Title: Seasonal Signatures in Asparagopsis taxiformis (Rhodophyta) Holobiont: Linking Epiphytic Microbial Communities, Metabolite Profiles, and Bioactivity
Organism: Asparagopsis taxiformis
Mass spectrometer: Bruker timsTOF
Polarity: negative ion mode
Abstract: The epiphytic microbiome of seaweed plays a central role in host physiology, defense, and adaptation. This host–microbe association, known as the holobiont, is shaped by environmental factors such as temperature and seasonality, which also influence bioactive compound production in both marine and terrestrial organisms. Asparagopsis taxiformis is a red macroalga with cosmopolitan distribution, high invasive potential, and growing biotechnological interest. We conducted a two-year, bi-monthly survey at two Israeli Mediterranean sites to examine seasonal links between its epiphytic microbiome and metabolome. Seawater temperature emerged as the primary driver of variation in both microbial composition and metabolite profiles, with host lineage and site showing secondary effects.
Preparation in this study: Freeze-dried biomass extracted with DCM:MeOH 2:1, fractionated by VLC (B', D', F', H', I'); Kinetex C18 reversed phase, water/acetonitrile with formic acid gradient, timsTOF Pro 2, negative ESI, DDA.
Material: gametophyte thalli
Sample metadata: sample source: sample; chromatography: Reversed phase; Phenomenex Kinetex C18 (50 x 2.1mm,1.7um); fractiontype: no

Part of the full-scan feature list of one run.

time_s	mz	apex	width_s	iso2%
649	253.093	3.1e3	57	-
649	647.306	2.2e3	58	-
649	502.419	2.2e3	40	-
649	840.592	1.8e3	15	-
649	795.562	1.7e3	25	-
649	732.330	1.6e3	19	-
649	657.334	1.6e3	40	-
649	433.263	1.6e3	32	-
649	838.541	1.5e3	22	-
649	874.519	1.5e3	17	-
649	421.281	1.4e3	39	-
651	539.326	3.8e3	56	-
651	1211.751	3.8e3	13	61
651	723.454	3.7e3	92	-
651	232.925	3.4e3	11	-
651	659.295	3.1e3	18	-
651	718.604	2.8e3	11	-
651	746.346	2.4e3	24	-
651	644.576	2.3e3	49	-
651	755.527	2.3e3	59	70
651	425.185	2.0e3	53	-
651	718.576	2.0e3	20	-
651	531.373	1.8e3	56	-
651	121.030	1.8e3	47	-
651	717.574	1.7e3	23	-
651	623.350	1.7e3	11	-
651	480.307	1.5e3	36	-
653	719.549	3.5e3	25	31
653	383.175	2.6e3	79	-
653	773.632	2.5e3	42	-
653	685.508	2.4e3	9	-
653	585.360	2.3e3	95	-
653	669.604	2.1e3	38	-
653	569.282	2.0e3	41	-
653	718.935	1.8e3	11	-
653	621.352	1.8e3	9	-
653	815.587	1.7e3	29	-
653	683.422	1.6e3	16	-
653	719.000	1.6e3	9	-
653	611.453	1.6e3	17	-
653	625.398	1.6e3	42	-
653	669.408	1.5e3	15	-
653	719.938	1.5e3	9	-
653	720.082	1.4e3	7	-
655	515.282	3.0e3	75	-
655	845.636	2.8e3	34	-
655	537.395	2.7e3	69	-
655	383.353	2.6e3	13	-
655	510.263	2.6e3	119	-
655	363.185	2.3e3	119	-
655	723.499	1.8e3	37	-
655	765.556	1.8e3	25	-
655	671.297	1.7e3	27	-
655	469.287	1.6e3	52	-
655	725.448	1.6e3	26	-
655	755.426	1.6e3	27	-
655	129.056	1.4e3	39	-
655	680.619	1.3e3	19	-
655	766.485	1.3e3	18	-
657	578.479	3.8e3	25	-
657	411.384	3.7e3	7	-
657	239.061	3.7e3	18	-
657	299.045	3.6e3	82	-
657	735.525	3.3e3	45	-
657	457.860	2.6e3	9	-
657	237.098	2.2e3	87	-
657	343.267	2.1e3	111	-
657	731.437	1.9e3	56	-
657	691.520	1.8e3	44	-
657	114.949	1.6e3	20	-
657	645.512	1.5e3	59	-
657	540.328	1.5e3	49	-
657	671.348	1.5e3	13	-
657	419.301	1.4e3	11	-
657	601.355	1.2e3	9	-
657	313.114	1.0e3	11	-
659	479.305	3.8e3	59	-
659	761.534	3.0e3	23	-
659	443.142	2.7e3	69	-
659	613.329	2.5e3	62	-
659	611.383	2.4e3	66	-
659	511.261	1.6e3	97	-
659	174.077	1.6e3	47	-
659	614.357	1.5e3	11	-
661	682.333	3.7e3	11	-
661	536.353	3.5e3	50	-
661	187.877	2.4e3	48	-
661	170.845	2.3e3	77	-
661	365.218	2.3e3	80	-
661	199.170	1.9e3	78	-
661	123.902	1.7e3	27	-
662	141.017	3.5e3	48	-
662	419.151	3.3e3	97	-
662	1033.532	2.6e3	6	-
662	493.390	2.6e3	10	-
662	174.841	2.4e3	69	-
662	779.571	1.7e3	39	-
664	673.508	3.7e3	6	-
664	100.926	3.6e3	46	-
665	525.310	2.8e3	102	-
665	421.149	1.7e3	81	-
665	863.589	1.6e3	30	-
665	124.991	1.4e3	11	-
666	436.856	3.4e3	8	-
666	781.512	2.9e3	6	-
666	709.490	2.2e3	40	-
666	829.568	1.6e3	16	-
666	198.840	1.6e3	44	-
666	1022.444	1.1e3	10	-
668	767.492	1.9e3	6	-
668	725.455	1.3e3	13	-
669	688.268	2.1e3	5	-
669	320.999	1.6e3	9	-
669	302.988	1.3e3	8	-
670	759.617	2.8e3	71	-
670	843.583	2.2e3	17	-
670	277.182	1.4e3	17	-
672	139.021	3.4e3	6	-
672	749.539	2.1e3	22	-
673	951.466	1.7e3	11	-
673	239.093	1.5e3	38	-
673	763.580	1.4e3	10	-
674	702.305	2.1e3	24	-
675	481.332	3.5e3	7	-
675	913.490	1.1e3	8	-
677	959.495	4.0e3	15	-
677	101.934	2.4e3	73	-
677	236.106	1.3e3	19	-
678	641.300	2.1e3	8	-
678	605.479	1.5e3	18	-
679	680.318	2.3e3	15	-
681	496.282	3.2e3	10	-
681	363.327	2.6e3	7	-
681	556.301	2.5e3	7	-
681	391.021	2.2e3	8	-
681	405.037	2.1e3	7	-
682	588.404	2.1e3	10	-
682	708.255	2.0e3	11	-
682	316.250	2.0e3	6	-
682	221.154	1.5e3	11	-
684	591.463	2.0e3	20	-
684	226.831	1.5e3	20	-
686	483.325	2.5e3	5	-
687	674.288	1.2e3	4	-
688	220.147	2.1e3	7	-
689	328.286	3.4e3	8	-
689	655.422	1.7e3	5	-
690	983.594	3.4e3	9	-
690	461.363	2.2e3	7	-
690	734.309	1.8e3	6	-
691	973.565	2.9e3	9	53
692	695.427	2.4e3	12	-
694	237.916	3.3e3	19	-
695	376.856	2.2e3	18	-
697	154.947	3.2e3	87	-
697	174.954	1.8e3	17	-
697	234.921	1.8e3	15	-
698	378.852	2.2e3	15	-
698	287.223	1.9e3	16	-
699	240.908	3.6e3	17	-
699	176.949	3.2e3	22	-
699	300.875	2.1e3	11	-
699	156.943	2.0e3	16	-
701	320.881	3.8e3	11	-
701	132.900	3.5e3	21	-
701	298.879	3.0e3	12	-
701	174.887	2.7e3	15	-
701	418.811	2.6e3	10	-
701	100.968	2.5e3	20	-
701	119.924	2.3e3	11	-
701	436.820	2.3e3	13	-
701	382.841	1.5e3	10	-
702	216.854	4.0e3	43	-
702	416.815	3.7e3	14	-
702	201.893	2.9e3	13	-
702	384.837	1.6e3	9	-
702	160.935	1.5e3	10	-
702	380.847	1.3e3	7	-
702	202.891	1.3e3	7	-
703	511.182	2.0e3	13	-
703	239.911	2.0e3	17	-
703	420.972	1.9e3	6	-
703	279.871	1.7e3	6	-
703	360.840	1.6e3	7	-
703	180.842	1.5e3	7	-
704	137.892	2.5e3	44	-
704	356.848	2.4e3	24	-
706	256.847	1.8e3	13	-
708	354.854	3.6e3	28	-
708	156.955	1.1e3	5	-
709	196.869	1.9e3	13	-
709	188.905	1.3e3	17	-
711	180.927	2.2e3	24	-
712	248.896	1.5e3	15	-
712	304.859	1.4e3	6	-
713	119.947	1.7e3	10	-
715	458.827	2.6e3	42	-
715	410.823	1.4e3	8	-
716	118.952	3.8e3	21	-
716	392.855	3.6e3	24	-
718	116.972	1.9e3	23	-
718	429.214	1.9e3	13	-
720	288.888	1.7e3	12	-
720	498.820	1.4e3	15	-
721	192.912	2.6e3	49	-
723	237.871	2.0e3	14	-
723	215.838	1.3e3	9	-
723	556.797	1.2e3	12	-
724	178.903	3.8e3	55	-
724	162.893	2.0e3	22	-
724	496.796	1.9e3	27	-
725	156.921	2.4e3	60	-
725	238.870	1.9e3	14	-
725	159.894	1.6e3	7	-
726	284.868	3.3e3	45	-
726	240.871	2.5e3	17	-
726	562.800	2.3e3	35	-
726	428.837	1.6e3	29	-
726	239.871	1.1e3	7	-
727	350.870	4.0e3	56	-
727	522.806	2.2e3	38	-
727	436.833	1.5e3	9	-
728	350.839	3.3e3	36	-
728	456.804	2.9e3	38	-
728	652.788	1.4e3	13	-
728	368.849	1.3e3	18	-
728	402.871	1.2e3	8	-
729	375.870	2.3e3	30	-
729	646.786	1.5e3	16	-
729	328.889	1.2e3	7	-
732	390.832	3.2e3	40	-
732	640.781	2.1e3	22	-
732	204.971	2.1e3	117	-
732	395.851	1.8e3	26	-
732	534.818	1.5e3	15	-
732	273.884	1.4e3	17	-
733	824.724	4.0e3	26	-
733	138.910	3.5e3	59	-
733	579.812	3.0e3	19	-
733	632.794	2.6e3	24	-
733	559.815	2.2e3	21	-
733	355.873	1.5e3	20	-
734	140.978	3.8e3	52	-
734	718.761	3.7e3	23	-
734	408.856	2.6e3	31	-
734	665.780	2.4e3	22	-
734	930.689	1.8e3	24	-
734	166.957	1.7e3	38	-
734	673.767	1.5e3	6	-
734	184.968	1.5e3	14	-
734	620.784	1.5e3	17	-
735	384.877	2.8e3	35	-
735	628.771	1.9e3	30	-
735	482.871	1.8e3	29	-
736	456.835	3.5e3	38	-
736	310.878	3.4e3	55	-
736	416.899	2.7e3	39	-
736	540.820	2.3e3	45	-
736	142.996	1.4e3	6	-
737	417.861	2.5e3	45	-
737	246.943	2.3e3	46	-
737	373.885	2.0e3	25	-
737	474.848	1.5e3	31	-
737	562.769	1.4e3	18	-
738	401.871	2.5e3	35	-
739	375.855	2.6e3	29	-
739	335.900	1.5e3	16	-
740	270.943	2.6e3	52	-
740	310.935	2.6e3	60	-
740	580.812	1.7e3	39	-
740	564.792	1.6e3	26	-
740	556.798	1.4e3	10	-
741	434.854	2.9e3	52	-
741	364.876	1.5e3	27	-
742	376.907	3.2e3	46	-
742	436.843	2.0e3	45	-
746	476.837	1.4e3	29	-
747	402.869	1.5e3	9	-
749	264.909	2.3e3	80	-
750	370.873	2.3e3	51	-
750	556.800	1.4e3	9	-
752	330.880	1.7e3	29	-
753	198.937	1.1e3	8	-
757	255.233	1.6e3	22	-
766	224.916	2.1e3	72	-
773	718.315	1.2e3	18	-
774	142.996	1.5e3	5	-
777	246.930	1.5e3	6	-
785	506.831	1.2e3	6	-
786	154.947	1.8e3	29	-
789	142.996	1.6e3	12	-
796	217.003	3.6e3	48	-
801	456.833	1.1e3	8	-
807	262.908	1.5e3	35	-
807	436.841	1.3e3	9	-
811	311.892	1.3e3	14	-
812	288.888	2.4e3	60	-
812	417.857	1.6e3	16	-
813	364.874	1.6e3	23	-
813	246.930	1.6e3	41	-
814	612.797	1.5e3	9	-
815	434.846	2.9e3	46	-
815	500.815	2.6e3	31	-
815	344.879	1.4e3	17	-
815	450.819	1.2e3	8	-
816	196.903	1.5e3	33	-
817	394.851	3.9e3	54	-
817	506.833	2.6e3	35	-
817	456.835	1.9e3	31	-
817	310.935	1.8e3	49	-
817	376.907	1.8e3	39	-
817	306.898	1.6e3	26	-
817	246.943	1.6e3	34	-
817	291.896	1.4e3	18	-
818	347.887	1.5e3	9	-
818	522.807	1.4e3	4	-
820	440.861	4.0e3	39	-
820	144.965	3.9e3	13	-
820	166.958	1.9e3	38	-
822	299.045	3.1e3	14	-
822	321.081	2.1e3	5	-
822	416.900	1.3e3	21	-
823	339.003	2.3e3	7	-
823	341.046	2.1e3	8	-
823	156.943	1.7e3	60	-
824	407.016	2.3e3	8	-
824	512.980	1.7e3	8	-
824	343.063	1.7e3	8	-
824	472.987	1.3e3	7	-
825	161.101	1.7e3	9	-
827	255.234	1.3e3	13	-
830	184.968	1.6e3	11	-
831	350.840	2.1e3	30	-
831	306.898	1.3e3	8	-
833	284.868	2.2e3	45	-
835	244.906	3.1e3	45	-
835	209.155	2.7e3	6	-
835	390.832	1.7e3	17	-
836	352.863	2.6e3	48	-
836	352.214	1.5e3	4	-
838	206.155	3.1e3	5	-
838	392.855	1.5e3	16	-
839	204.914	3.6e3	43	-
840	311.169	3.2e3	5	-
841	156.921	2.3e3	54	-
842	305.216	3.4e3	7	-
844	325.184	3.5e3	5	-
846	286.891	2.5e3	32	-
848	118.952	1.5e3	33	-
848	116.972	1.3e3	14	-
849	339.200	3.5e3	6	-
851	274.182	2.2e3	5	-
852	429.213	1.7e3	50	-
853	473.283	3.1e3	4	-
855	180.926	1.8e3	28	-
855	443.141	1.8e3	46	-
857	240.080	1.2e3	8	-
858	199.170	3.6e3	6	-
860	383.174	1.8e3	5	-
860	566.478	1.5e3	16	-
861	419.151	3.3e3	15	-
861	299.044	1.5e3	13	-
862	421.149	1.7e3	10	-
862	327.179	1.5e3	29	-
863	307.196	2.1e3	36	-
863	468.289	2.0e3	31	-
863	469.238	1.8e3	39	-
863	702.596	1.6e3	19	-
863	343.267	1.6e3	28	-
865	467.230	2.6e3	41	-
865	100.934	2.1e3	37	-
865	225.186	2.0e3	4	-
865	719.318	1.4e3	31	-
866	429.247	3.0e3	44	-
866	465.224	1.9e3	30	-
866	156.955	1.9e3	40	-
866	174.887	1.4e3	23	-
866	489.268	1.2e3	32	-
867	533.352	3.0e3	37	-
867	641.573	2.1e3	32	-
867	240.079	1.5e3	19	-
868	449.294	2.0e3	27	-
868	678.552	1.8e3	22	-
868	213.186	1.7e3	5	-
868	587.339	1.5e3	21	-
868	196.902	1.3e3	10	-
869	701.594	2.5e3	28	-
869	446.242	1.8e3	21	-
869	475.386	1.6e3	24	-
869	617.482	1.5e3	20	-
869	351.327	1.4e3	10	-
870	510.364	3.1e3	27	-
870	172.958	2.7e3	38	-
870	375.293	2.3e3	27	-
870	679.548	2.1e3	25	-
870	312.291	1.9e3	32	-
870	534.354	1.4e3	14	-
871	511.359	3.5e3	26	-
871	534.409	2.7e3	30	-
871	453.271	2.0e3	26	-
872	172.843	2.2e3	77	-
873	519.390	2.7e3	26	-
873	700.324	1.7e3	30	-
875	677.549	3.6e3	24	-
877	284.259	2.5e3	26	-
877	136.892	2.4e3	55	-
879	239.202	2.5e3	7	-
879	276.875	1.1e3	8	-
882	221.067	1.6e3	49	-
